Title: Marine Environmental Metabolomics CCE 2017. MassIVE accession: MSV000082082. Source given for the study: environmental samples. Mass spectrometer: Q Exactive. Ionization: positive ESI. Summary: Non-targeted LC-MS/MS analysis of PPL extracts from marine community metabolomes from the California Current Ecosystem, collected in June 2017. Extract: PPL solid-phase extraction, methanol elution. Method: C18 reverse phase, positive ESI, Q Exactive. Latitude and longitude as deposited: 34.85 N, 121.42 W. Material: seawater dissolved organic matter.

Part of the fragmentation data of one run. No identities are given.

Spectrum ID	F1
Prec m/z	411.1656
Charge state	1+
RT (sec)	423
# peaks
173.0965 | 240; 213.0917 | 232; 227.1066 | 269
231.1023 | 224; 241.1229 | 288; 245.1170 | 216
255.1024 | 250; 255.1388 | 256; 259.1326 | 235
273.1127 | 347; 287.1283 | 283; 291.1221 | 229
301.1064 | 233; 301.1432 | 287; 305.1386 | 259
315.1220 | 225; 315.1589 | 333; 333.1371 | 240
333.1678 | 259; 379.1376 | 281; 393.1978 | 291
411.1636 | 1000

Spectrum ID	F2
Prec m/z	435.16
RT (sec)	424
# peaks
107.0857 | 65; 169.1015 | 70; 203.1063 | 74
225.1277 | 67; 255.1381 | 70; 283.1329 | 71
297.1480 | 71; 311.1637 | 86; 325.1438 | 80
329.1747 | 81; 339.1599 | 90; 353.1754 | 74
357.1326 | 63; 357.1707 | 114; 371.1913 | 79
385.1685 | 68; 389.1546 | 71; 399.1790 | 74
403.1364 | 63; 403.1825 | 75; 417.1953 | 121
435.1566 | 1000

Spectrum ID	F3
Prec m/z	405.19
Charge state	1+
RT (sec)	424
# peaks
119.0856 | 158; 145.1014 | 166; 171.1172 | 169
211.1131 | 163; 239.1430 | 184; 253.1236 | 183
267.1035 | 170; 267.1371 | 189; 281.1532 | 205
285.1478 | 169; 299.1636 | 172; 313.1440 | 180
327.1594 | 329; 341.1749 | 205; 355.1549 | 196
359.1862 | 205; 369.1689 | 173; 373.1234 | 163
373.1716 | 171; 387.1351 | 191; 387.1826 | 321
405.1928 | 1000

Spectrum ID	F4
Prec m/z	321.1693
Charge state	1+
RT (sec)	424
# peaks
145.1014 | 197; 157.1017 | 195; 159.1171 | 240
171.1169 | 185; 173.0965 | 286; 173.1330 | 180
175.1122 | 169; 187.1120 | 271; 201.0907 | 238
215.1071 | 260; 229.1228 | 185; 229.1582 | 202
243.1015 | 209; 243.1384 | 299; 257.1536 | 364
261.1115 | 215; 261.1484 | 271; 275.1641 | 341
285.1481 | 305; 303.1227 | 171; 303.1588 | 600
321.1693 | 1000

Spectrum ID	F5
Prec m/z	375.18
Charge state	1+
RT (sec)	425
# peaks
119.0856 | 152; 131.0861 | 132; 135.0807 | 151
157.1012 | 168; 199.1121 | 129; 225.1279 | 128
227.1076 | 149; 237.1291 | 135; 255.1018 | 128
255.1375 | 170; 269.1183 | 150; 269.1537 | 217
283.1693 | 154; 297.1482 | 243; 311.1641 | 197
315.1234 | 141; 315.1591 | 168; 329.1376 | 131
329.1749 | 239; 343.1548 | 129; 357.1698 | 287
375.1802 | 1000

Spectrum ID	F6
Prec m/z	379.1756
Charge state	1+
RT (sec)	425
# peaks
157.1015 | 307; 173.0965 | 321; 199.1121 | 343
213.1282 | 337; 227.1433 | 307; 241.1228 | 396
255.1376 | 415; 259.1317 | 336; 269.1540 | 320
273.1487 | 462; 283.1331 | 391; 287.0862 | 482
301.1436 | 666; 315.1593 | 555; 319.1544 | 349
329.1387 | 358; 333.1702 | 384; 343.1553 | 346
347.1086 | 424; 347.1511 | 366; 361.1656 | 483
379.1751 | 1000

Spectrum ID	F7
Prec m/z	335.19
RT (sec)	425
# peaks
105.0700 | 403; 107.0857 | 477; 119.0857 | 1000
121.0648 | 425; 131.0857 | 414; 133.1014 | 404
147.0807 | 444; 157.1016 | 489; 159.1173 | 555
171.1170 | 454; 173.0964 | 446; 173.1328 | 443
187.1119 | 399; 215.1072 | 488; 229.1228 | 560
243.1381 | 459; 257.1171 | 481; 271.1672 | 402
275.1279 | 433; 289.1430 | 532; 317.1382 | 556
317.1750 | 589

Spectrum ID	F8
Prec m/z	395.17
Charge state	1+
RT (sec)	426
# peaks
157.1013 | 250; 171.1168 | 286; 203.1068 | 238
215.1073 | 337; 229.1230 | 338; 243.1017 | 261
243.1387 | 294; 257.1177 | 395; 271.1331 | 456
275.1278 | 312; 285.1121 | 283; 289.1431 | 312
299.1273 | 363; 299.1640 | 249; 303.1224 | 272
317.1385 | 480; 331.1544 | 293; 335.1495 | 321
345.1334 | 319; 363.1445 | 399; 377.1593 | 320
395.1688 | 1000

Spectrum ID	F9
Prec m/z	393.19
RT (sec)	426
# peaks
213.0919 | 349; 227.1072 | 523; 227.1427 | 297
241.1228 | 401; 255.1030 | 335; 255.1378 | 423
269.1188 | 395; 269.1526 | 451; 287.1641 | 348
297.1488 | 460; 301.1438 | 420; 315.1226 | 430
315.1594 | 593; 329.1748 | 441; 333.1333 | 353
343.1552 | 422; 347.1493 | 306; 357.1703 | 429
361.1265 | 425; 375.1381 | 376; 375.1842 | 521
393.1921 | 1000

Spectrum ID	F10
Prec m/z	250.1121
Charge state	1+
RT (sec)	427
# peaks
134.0463 | 42; 165.0230 | 21; 182.0499 | 1000
194.0498 | 146; 250.1124 | 579

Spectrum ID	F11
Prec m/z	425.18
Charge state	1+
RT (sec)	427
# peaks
135.0804 | 678; 145.1011 | 579; 161.0961 | 616
173.0967 | 710; 213.0921 | 634; 215.1069 | 573
217.1230 | 565; 227.1077 | 724; 229.1228 | 569
241.1226 | 770; 255.1020 | 560; 269.1176 | 708
273.1122 | 675; 287.1276 | 910; 301.1435 | 727
315.1219 | 871; 329.1385 | 1000; 333.1337 | 723
347.1492 | 972; 375.1424 | 816; 393.1562 | 652
407.1700 | 752

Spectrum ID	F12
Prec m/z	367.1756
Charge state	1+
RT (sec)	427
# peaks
119.0855 | 392; 157.1013 | 428; 159.1169 | 496
187.1124 | 596; 189.0915 | 413; 201.0914 | 394
203.1071 | 431; 215.1072 | 495; 229.1230 | 658
243.1381 | 689; 247.1322 | 532; 257.1181 | 459
271.1333 | 583; 275.1282 | 415; 289.1436 | 905
303.1589 | 555; 307.1540 | 470; 317.1386 | 577
321.1709 | 455; 335.1500 | 518; 349.1650 | 709
367.1750 | 1000

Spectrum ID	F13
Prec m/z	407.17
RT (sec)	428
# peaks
199.1120 | 113; 241.1232 | 137; 255.1379 | 110
269.1178 | 148; 283.1330 | 162; 283.1696 | 105
287.1280 | 124; 301.1440 | 139; 311.1270 | 107
311.1639 | 104; 315.1283 | 112; 315.1529 | 104
329.1386 | 220; 329.1751 | 136; 343.1549 | 136
347.1499 | 129; 357.1331 | 120; 361.1641 | 110
375.1420 | 197; 389.1543 | 207; 389.2040 | 145
407.1692 | 1000

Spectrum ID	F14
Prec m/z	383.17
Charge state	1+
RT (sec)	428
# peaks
133.1013 | 448; 157.1017 | 481; 161.0966 | 505
173.0964 | 461; 187.1125 | 493; 199.1116 | 530
203.1075 | 461; 217.1225 | 494; 227.1077 | 527
231.1023 | 518; 231.1383 | 436; 241.1230 | 546
245.1174 | 1000; 259.1320 | 538; 273.1125 | 727
287.1278 | 641; 291.1232 | 449; 305.1385 | 895
333.1333 | 523; 347.1493 | 560; 351.1441 | 593
365.1580 | 500

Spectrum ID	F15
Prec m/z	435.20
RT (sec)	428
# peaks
123.0804 | 379; 135.0804 | 403; 143.0858 | 411
145.1017 | 447; 161.0965 | 410; 161.1290 | 1000
171.1171 | 431; 211.1116 | 474; 237.1280 | 407
267.1390 | 415; 269.1181 | 432; 283.1334 | 501
297.1484 | 459; 311.1640 | 582; 339.1604 | 535
357.1330 | 444; 357.1713 | 621; 371.1858 | 479
403.1299 | 464; 403.1771 | 428; 417.1498 | 386
417.1971 | 796

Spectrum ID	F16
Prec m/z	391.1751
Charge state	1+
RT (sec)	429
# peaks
149.0236 | 1000; 167.0343 | 94; 211.1121 | 112
225.1274 | 146; 229.1230 | 96; 239.1430 | 101
253.1234 | 115; 257.1545 | 91; 267.1390 | 124
271.1332 | 152; 285.1488 | 134; 295.1327 | 94
299.1282 | 121; 299.1643 | 106; 313.1428 | 171
327.1590 | 100; 331.1548 | 102; 341.1391 | 91
345.1712 | 150; 359.1505 | 153; 373.1650 | 179
391.1744 | 966

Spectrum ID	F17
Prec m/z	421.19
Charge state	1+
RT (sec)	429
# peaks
105.0699 | 136; 107.0857 | 131; 119.0856 | 134
123.0806 | 138; 171.1171 | 141; 227.1078 | 165
241.1227 | 133; 255.1387 | 165; 283.1331 | 228
297.1487 | 177; 301.1432 | 133; 315.1588 | 170
325.1443 | 219; 329.1389 | 154; 343.1552 | 297
357.1704 | 199; 361.1661 | 131; 371.1521 | 138
375.1810 | 158; 389.1637 | 191; 403.1735 | 259
421.1875 | 1000

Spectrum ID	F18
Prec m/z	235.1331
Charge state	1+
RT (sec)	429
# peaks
105.0701 | 50; 107.0856 | 39; 109.0650 | 38
119.0856 | 75; 123.0806 | 53; 131.0854 | 36
133.1016 | 47; 147.0808 | 58; 147.1171 | 81
151.0757 | 427; 161.0601 | 43; 161.0964 | 49
161.1331 | 56; 171.1171 | 47; 175.0757 | 86
175.1120 | 144; 177.0913 | 413; 189.0916 | 39
189.1279 | 102; 203.1062 | 37; 217.1227 | 93
235.1331 | 1000

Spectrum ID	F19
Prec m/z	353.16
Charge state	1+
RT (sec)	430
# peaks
105.0701 | 237; 159.1172 | 277; 173.0963 | 333
187.1121 | 303; 191.1068 | 245; 201.0912 | 269
205.1230 | 237; 215.1076 | 431; 229.1228 | 390
233.1175 | 334; 243.1018 | 301; 247.1333 | 314
257.1168 | 297; 261.1129 | 349; 261.1467 | 241
275.1279 | 493; 293.1396 | 265; 307.1541 | 319
321.1331 | 335; 335.1493 | 407; 335.1853 | 283
353.1587 | 1000

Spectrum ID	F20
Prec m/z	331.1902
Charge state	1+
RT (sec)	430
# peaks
105.0700 | 39; 107.0859 | 43; 123.0805 | 43
135.0806 | 46; 149.0599 | 61; 149.0963 | 51
151.0755 | 50; 157.1014 | 68; 159.1172 | 66
177.0913 | 47; 187.1120 | 46; 201.1274 | 39
211.1127 | 48; 229.1218 | 55; 234.1618 | 85
257.1173 | 75; 271.1694 | 47; 275.1275 | 54
285.1478 | 47; 285.1840 | 61; 313.1790 | 301
331.1900 | 1000

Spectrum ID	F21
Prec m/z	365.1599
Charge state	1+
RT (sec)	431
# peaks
157.1015 | 189; 171.1171 | 199; 185.1325 | 174
199.1119 | 227; 213.1280 | 186; 227.1083 | 214
227.1434 | 174; 241.1230 | 244; 245.1176 | 214
259.1331 | 273; 273.1487 | 169; 287.1278 | 294
287.1641 | 218; 301.1430 | 203; 301.1797 | 218
305.1383 | 221; 319.1543 | 265; 329.1752 | 300
333.1339 | 244; 347.1491 | 293; 347.1864 | 294
365.1588 | 1000

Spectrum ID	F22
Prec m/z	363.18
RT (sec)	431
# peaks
157.1019 | 256; 169.1013 | 195; 171.1172 | 225
197.1333 | 196; 215.1078 | 248; 225.1280 | 244
229.1223 | 248; 239.1430 | 193; 243.1381 | 218
257.1175 | 213; 257.1539 | 244; 267.1384 | 220
271.1693 | 256; 285.1488 | 365; 299.1642 | 378
303.1230 | 192; 303.1591 | 277; 313.1438 | 221
317.1754 | 325; 327.1593 | 353; 345.1706 | 513
363.1822 | 1000

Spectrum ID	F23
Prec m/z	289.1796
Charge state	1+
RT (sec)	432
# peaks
85.0650 | 123; 135.0807 | 109; 147.0806 | 81
159.1170 | 72; 163.1121 | 115; 171.1173 | 107
173.0967 | 81; 175.0757 | 105; 185.1327 | 126
187.1121 | 154; 189.1277 | 152; 201.1277 | 107
203.1435 | 74; 205.1230 | 151; 213.1279 | 242
219.1384 | 132; 229.1235 | 86; 229.1587 | 236
231.1384 | 778; 247.1689 | 121; 271.1692 | 403
289.1793 | 1000

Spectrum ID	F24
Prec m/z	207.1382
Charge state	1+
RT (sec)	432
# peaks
95.0857 | 149; 97.0650 | 291; 105.0701 | 262
107.0857 | 261; 109.0650 | 303; 119.0857 | 416
121.1014 | 475; 123.0807 | 186; 125.0599 | 165
133.0651 | 295; 133.1012 | 135; 137.0964 | 199
139.1120 | 1000; 147.0807 | 618; 147.1171 | 419
149.0966 | 158; 151.0757 | 202; 161.0965 | 179
161.1328 | 225; 165.1275 | 240; 189.1278 | 995
207.1383 | 747

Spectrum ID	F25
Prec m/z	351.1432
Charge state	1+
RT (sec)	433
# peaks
145.1015 | 128; 157.1013 | 129; 159.1173 | 121
187.1120 | 129; 203.1072 | 151; 213.0919 | 120
213.1276 | 145; 227.1435 | 130; 231.1022 | 169
231.1382 | 148; 245.1182 | 134; 245.1543 | 144
273.1123 | 157; 273.1487 | 206; 287.1640 | 179
291.1227 | 156; 305.1746 | 148; 315.1588 | 123
319.1164 | 160; 319.1546 | 137; 333.1700 | 286
351.1425 | 1000

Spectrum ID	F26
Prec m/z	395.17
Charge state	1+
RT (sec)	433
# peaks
119.0858 | 205; 145.1016 | 223; 171.1171 | 227
187.1119 | 201; 211.1122 | 206; 215.1071 | 241
225.1277 | 212; 229.1224 | 385; 243.1388 | 240
257.1171 | 366; 271.1332 | 391; 285.1127 | 259
289.1435 | 265; 299.1276 | 249; 303.1224 | 269
317.1392 | 480; 331.1539 | 218; 335.1493 | 220
345.1326 | 224; 363.1433 | 337; 377.1582 | 267
395.1693 | 1000

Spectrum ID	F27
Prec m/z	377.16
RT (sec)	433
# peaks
157.1015 | 117; 211.1126 | 114; 225.1284 | 118
229.1226 | 143; 239.1072 | 127; 243.1377 | 126
253.1236 | 115; 257.1176 | 130; 271.1330 | 164
281.1533 | 122; 299.1277 | 174; 299.1638 | 190
313.1435 | 124; 313.1797 | 120; 317.1387 | 145
331.1545 | 175; 331.1917 | 118; 341.1760 | 133
345.1339 | 155; 359.1488 | 194; 359.1868 | 208
377.1581 | 1000

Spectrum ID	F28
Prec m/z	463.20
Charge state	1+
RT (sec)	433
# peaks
95.0491 | 760; 95.0856 | 664; 107.0858 | 840
109.0650 | 647; 123.0807 | 663; 135.0805 | 654
147.0808 | 644; 159.0809 | 767; 173.0965 | 676
183.1173 | 716; 189.0913 | 675; 283.1332 | 774
311.1268 | 630; 325.1438 | 766; 339.1599 | 687
357.1707 | 878; 367.1549 | 787; 385.1658 | 825
403.1761 | 729; 431.1726 | 639; 445.1822 | 929
447.3499 | 1000

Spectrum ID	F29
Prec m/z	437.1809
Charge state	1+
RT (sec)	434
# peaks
93.0702 | 100; 107.0859 | 117; 119.0859 | 102
211.1132 | 106; 229.1217 | 101; 239.1079 | 108
243.1381 | 105; 253.1239 | 111; 271.1334 | 113
299.1281 | 148; 313.1437 | 174; 327.1234 | 110
331.1547 | 147; 341.1411 | 123; 341.1725 | 114
345.1331 | 123; 359.1497 | 190; 377.1606 | 144
387.1404 | 109; 405.1538 | 198; 419.1609 | 167
437.1844 | 1000

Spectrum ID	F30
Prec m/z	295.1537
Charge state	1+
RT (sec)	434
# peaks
107.0856 | 282; 125.0962 | 254; 131.0858 | 238
153.0912 | 613; 155.1069 | 205; 159.0806 | 171
161.0964 | 146; 175.0758 | 130; 175.1118 | 276
177.0912 | 1000; 189.1275 | 141; 193.0862 | 147
203.1068 | 729; 205.0863 | 749; 217.1226 | 233
221.1175 | 779; 235.1331 | 327; 237.1125 | 561
245.1176 | 171; 263.1274 | 155; 277.1437 | 176
295.1537 | 599
